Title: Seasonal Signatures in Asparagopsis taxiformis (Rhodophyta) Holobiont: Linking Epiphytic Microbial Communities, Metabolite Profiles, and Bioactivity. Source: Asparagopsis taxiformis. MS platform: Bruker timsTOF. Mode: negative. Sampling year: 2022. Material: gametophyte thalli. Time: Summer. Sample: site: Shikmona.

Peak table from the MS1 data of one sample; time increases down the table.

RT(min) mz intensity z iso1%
7.52 597.329 2.2e3 - -
7.52 267.234 1.3e3 - -
7.54 541.077 2.3e3 - -
7.54 511.290 1.5e3 - -
7.55 182.825 1.1e3 - -
7.57 583.317 3.3e3 - -
7.62 275.202 1.9e3 - -
7.64 313.239 3.1e3 - -
7.64 144.965 1.5e3 - -
7.66 590.311 1.9e3 - -
7.66 253.218 1.4e3 - -
7.70 377.247 3.3e3 - -
7.77 469.285 2.4e3 - -
7.81 357.254 2.9e3 - -
7.81 184.864 1.7e3 - -
7.82 333.245 2.8e3 - -
7.84 539.323 3.1e3 - -
7.84 435.207 3.1e3 - -
7.84 599.344 2.9e3 - -
7.84 413.292 2.2e3 - -
7.84 236.106 1.3e3 - -
7.88 415.322 2.8e3 - -
7.90 696.933 3.2e3 - -
7.90 204.914 1.3e3 - -
7.92 419.281 2.5e3 - -
7.96 507.315 2.4e3 - -
8.01 549.282 3.4e3 - -
8.01 595.307 2.3e3 - -
8.01 619.268 2.3e3 - -
8.01 553.297 1.8e3 - -
8.01 383.175 1.3e3 - -
8.04 623.077 3.2e3 - -
8.04 661.418 2.7e3 - -
8.04 419.152 2.0e3 - -
8.06 677.308 2.7e3 - -
8.06 479.285 2.3e3 - -
8.06 367.163 1.7e3 - -
8.08 393.265 1.3e3 - -
8.10 443.301 2.0e3 - -
8.16 184.864 1.2e3 - -
8.19 449.222 2.6e3 - -
8.19 553.316 2.1e3 - -
8.21 489.187 1.2e3 - -
8.23 311.260 2.3e3 - -
8.26 174.841 1.7e3 - -
8.28 481.300 2.8e3 - -
8.30 471.348 2.2e3 - -
8.35 536.362 2.6e3 - -
8.35 443.142 2.6e3 - -
8.40 535.173 2.7e3 - -
8.40 429.247 2.5e3 - -
8.42 272.232 2.1e3 - -
8.42 345.283 1.8e3 - -
8.42 512.327 1.0e3 - -
8.49 511.327 2.5e3 - -
8.51 289.181 3.0e3 - -
8.51 535.349 1.6e3 - -
8.53 526.346 1.7e3 - -
8.53 489.267 1.2e3 - -
8.53 487.190 1.1e3 - -
8.56 691.287 2.5e3 - -
8.56 507.372 2.2e3 - -
8.58 343.268 2.8e3 - -
8.61 270.252 2.1e3 - -
8.63 543.291 2.9e3 - -
8.65 329.249 2.6e3 - -
8.67 489.362 2.2e3 - -
8.67 154.947 1.4e3 - -
8.74 489.190 1.3e3 - -
8.76 365.218 2.3e3 - -
8.76 844.353 2.2e3 - -
8.79 341.270 3.2e3 - -
8.79 522.383 2.8e3 - -
8.79 297.244 2.1e3 - -
8.79 521.220 1.2e3 - -
8.82 534.381 1.9e3 - -
8.84 368.316 1.8e3 - -
8.84 403.289 1.8e3 - -
8.87 672.293 3.3e3 - -
8.87 468.234 1.8e3 - -
8.90 590.409 1.8e3 - -
8.90 127.001 1.3e3 - -
8.92 715.424 1.6e3 - -
8.95 658.278 3.4e3 - -
8.95 295.226 2.8e3 - -
8.95 640.303 1.9e3 - -
8.95 496.282 1.6e3 - -
8.97 621.442 2.2e3 - -
8.97 476.276 1.5e3 - -
8.97 316.739 1.3e3 - -
9.01 236.916 2.0e3 - -
9.01 236.106 1.3e3 - -
9.04 425.186 1.6e3 - -
9.07 411.169 2.9e3 - -
9.07 761.451 2.8e3 - -
9.07 294.179 1.3e3 - -
9.10 620.458 3.2e3 - -
9.10 633.528 2.3e3 - -
9.13 702.330 1.3e3 - -
9.16 755.641 3.4e3 1 59
9.16 689.521 1.9e3 - -
9.16 666.303 1.4e3 - -
9.19 983.406 3.3e3 - -
9.19 447.238 1.9e3 - -
9.22 679.276 1.5e3 - -
9.22 241.075 1.3e3 - -
9.25 635.417 3.3e3 - -
9.35 971.404 1.6e3 - -
9.41 299.026 1.6e3 - -
9.41 687.470 1.6e3 - -
9.41 555.850 1.3e3 - -
9.44 871.521 3.2e3 - -
9.44 975.355 2.7e3 - -
9.44 637.432 2.4e3 - -
9.47 653.428 2.9e3 - -
9.47 705.576 1.2e3 - -
9.47 977.356 1.2e3 - -
9.51 282.280 1.9e3 - -
9.51 510.416 1.7e3 - -
9.51 365.265 1.6e3 - -
9.51 236.106 1.1e3 - -
9.54 572.435 2.9e3 - -
9.54 652.287 2.2e3 - -
9.54 507.369 2.2e3 - -
9.54 559.404 2.0e3 - -
9.57 328.286 2.0e3 - -
9.60 470.969 3.3e3 - -
9.60 221.155 1.7e3 - -
9.63 717.470 2.4e3 - -
9.63 614.446 2.2e3 - -
9.66 634.473 2.2e3 - -
9.66 126.922 1.7e3 - -
9.66 621.481 1.1e3 - -
9.69 625.559 3.4e3 - -
9.69 679.453 2.9e3 - -
9.69 999.434 2.6e3 - -
9.69 669.620 1.8e3 - -
9.76 523.394 3.0e3 - -
9.76 705.470 2.9e3 - -
9.76 489.380 1.2e3 - -
9.79 332.297 3.4e3 - -
9.79 666.302 3.0e3 - -
9.79 743.487 2.9e3 - -
9.79 345.016 2.2e3 - -
9.79 435.297 1.7e3 - -
9.79 677.281 1.6e3 - -
9.79 138.940 1.2e3 - -
9.82 660.488 2.7e3 - -
9.82 305.003 2.1e3 - -
9.82 536.294 2.0e3 - -
9.82 678.278 1.6e3 - -
9.85 612.272 3.5e3 - -
9.85 365.342 3.3e3 - -
9.85 805.513 3.2e3 - -
9.85 929.358 3.0e3 - -
9.85 628.461 1.5e3 - -
9.88 423.421 2.6e3 - -
9.88 421.281 1.8e3 - -
9.94 715.499 2.6e3 - -
9.97 466.310 1.4e3 - -
9.97 311.294 1.3e3 - -
10.01 555.267 3.5e3 1 48
10.01 759.526 2.5e3 - -
10.01 378.297 1.5e3 - -
10.04 741.515 3.0e3 - -
10.04 481.302 2.7e3 - -
10.04 642.477 1.6e3 - -
10.10 689.490 1.6e3 - -
10.13 633.439 2.5e3 - -
10.13 697.653 2.0e3 - -
10.13 239.060 2.0e3 - -
10.16 688.515 2.6e3 - -
10.16 564.404 1.6e3 - -
10.16 469.287 1.5e3 - -
10.19 328.286 3.1e3 - -
10.19 734.309 2.8e3 - -
10.19 729.516 2.8e3 - -
10.19 827.496 2.0e3 - -
10.19 679.495 1.5e3 - -
10.19 583.881 1.4e3 - -
10.19 767.529 1.3e3 - -
10.23 335.296 3.3e3 - -
10.23 626.271 2.6e3 - -
10.23 582.359 1.7e3 - -
10.23 228.832 1.7e3 - -
10.23 442.265 1.4e3 - -
10.26 393.374 2.7e3 - -
10.26 833.547 2.0e3 - -
10.29 392.312 3.4e3 - -
10.29 818.307 2.6e3 - -
10.32 644.493 2.7e3 1 60
10.32 126.922 1.9e3 - -
10.32 833.328 1.8e3 - -
10.32 661.508 1.7e3 - -
10.32 526.313 1.4e3 - -
10.35 415.833 2.6e3 - -
10.35 405.037 2.5e3 - -
10.35 677.281 2.3e3 - -
10.35 678.279 1.9e3 - -
10.35 556.303 1.5e3 - -
